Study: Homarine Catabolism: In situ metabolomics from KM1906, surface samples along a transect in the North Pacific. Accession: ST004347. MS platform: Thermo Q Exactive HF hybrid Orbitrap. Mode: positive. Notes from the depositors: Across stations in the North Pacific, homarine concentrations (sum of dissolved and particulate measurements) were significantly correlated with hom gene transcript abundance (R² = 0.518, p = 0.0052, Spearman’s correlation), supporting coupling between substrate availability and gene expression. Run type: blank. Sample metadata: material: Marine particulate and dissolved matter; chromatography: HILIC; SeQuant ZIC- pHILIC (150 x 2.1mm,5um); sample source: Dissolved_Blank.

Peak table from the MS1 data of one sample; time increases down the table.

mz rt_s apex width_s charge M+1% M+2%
438.829 732 3.2e4 46 - - -
313.983 732 1.9e4 51 - - -
178.009 732 1.8e4 17 - - -
179.064 732 1.5e4 13 - - -
168.946 733 7.4e4 45 - - -
378.862 733 5.6e4 51 1 28 -
399.891 733 5.4e4 51 - - -
556.842 733 3.0e4 35 - - -
358.877 733 2.4e4 46 - - -
374.853 733 1.9e4 41 - - -
208.934 733 1.7e4 30 - - -
212.212 733 1.6e4 10 - - -
215.164 733 1.6e4 28 - - -
482.836 733 1.5e4 8 - - -
468.941 733 1.5e4 7 - - -
202.922 734 5.5e4 48 - - -
136.950 734 2.0e4 32 - - -
141.074 734 1.7e4 19 - - -
127.112 734 1.5e4 7 - - -
202.144 734 1.5e4 25 - - -
124.041 735 1.8e4 36 - - -
274.910 735 1.6e4 16 - - -
111.039 735 1.5e4 9 - - -
144.927 736 6.8e4 53 - - -
203.956 736 4.0e4 51 - - -
106.972 736 2.0e4 51 - - -
452.881 737 1.9e4 37 - - -
110.060 737 1.7e4 9 - - -
460.854 738 1.7e4 45 - - -
384.403 739 1.8e4 85 - - -
360.323 741 1.7e4 8 - - -
483.110 742 6.1e4 24 - - -
360.150 742 3.5e4 44 - - -
115.087 742 1.8e4 22 - - -
147.080 742 1.7e4 12 - - -
358.201 742 1.6e4 4 - - -
211.042 742 8.3e4 17 - - -
228.997 742 5.0e4 19 - - -
495.116 742 2.3e4 20 - - -
545.110 742 2.3e4 24 - - -
459.094 742 2.1e4 18 - - -
368.097 742 1.9e4 23 - - -
629.092 742 1.8e4 5 - - -
369.135 742 1.7e4 18 - - -
153.127 742 1.5e4 27 - - -
418.159 743 1.7e4 20 - - -
180.102 743 1.6e4 14 - - -
470.938 743 1.5e4 9 - - -
172.169 743 1.5e4 11 - - -
63.064 744 3.3e4 122 - - -
264.007 744 2.4e4 15 - - -
168.026 744 1.6e4 12 - - -
238.107 744 1.5e4 10 - - -
208.049 745 2.0e4 14 - - -
92.071 745 1.9e4 72 - - -
189.060 745 1.8e4 16 - - -
360.181 745 1.6e4 20 - - -
99.067 745 1.5e4 52 - - -
60.058 746 5.8e4 49 - - -
730.299 746 5.2e4 10 - - -
265.041 746 2.6e4 17 - - -
537.145 746 2.6e4 12 - - -
227.200 746 1.9e4 25 - - -
343.154 746 1.5e4 14 - - -
346.066 746 1.5e4 6 - - -
515.163 747 4.4e4 12 - - -
202.032 747 2.3e4 17 - - -
129.091 747 1.5e4 15 - - -
227.081 747 1.5e4 9 - - -
204.979 747 1.5e4 14 - - -
543.162 748 5.7e4 14 - - -
433.103 748 3.7e4 20 - - -
337.153 748 3.6e4 15 - - -
333.038 748 3.1e4 13 - - -
520.176 748 2.6e4 14 - - -
725.343 748 2.2e4 6 - - -
755.044 748 2.0e4 17 - - -
588.233 749 6.1e4 15 - - -
375.139 749 4.6e4 14 - - -
260.055 749 4.0e4 10 - - -
455.123 749 2.9e4 11 - - -
462.124 749 2.9e4 20 - - -
593.133 749 2.8e4 16 - - -
460.125 749 2.7e4 19 - - -
649.108 749 2.7e4 20 - - -
570.146 749 2.4e4 10 - - -
89.042 749 2.3e4 17 - - -
226.047 749 2.2e4 16 - - -
434.137 750 5.5e4 20 - - -
544.214 750 5.5e4 11 - - -
400.221 750 5.2e4 14 - - -
726.347 750 4.9e4 12 - - -
243.059 750 4.0e4 14 - - -
224.014 750 2.7e4 17 - - -
392.116 750 2.5e4 19 - - -
477.104 750 2.5e4 22 - - -
527.187 750 2.3e4 11 - - -
548.165 750 2.1e4 10 - - -
241.059 750 2.0e4 111 - - -
815.284 750 2.0e4 14 - - -
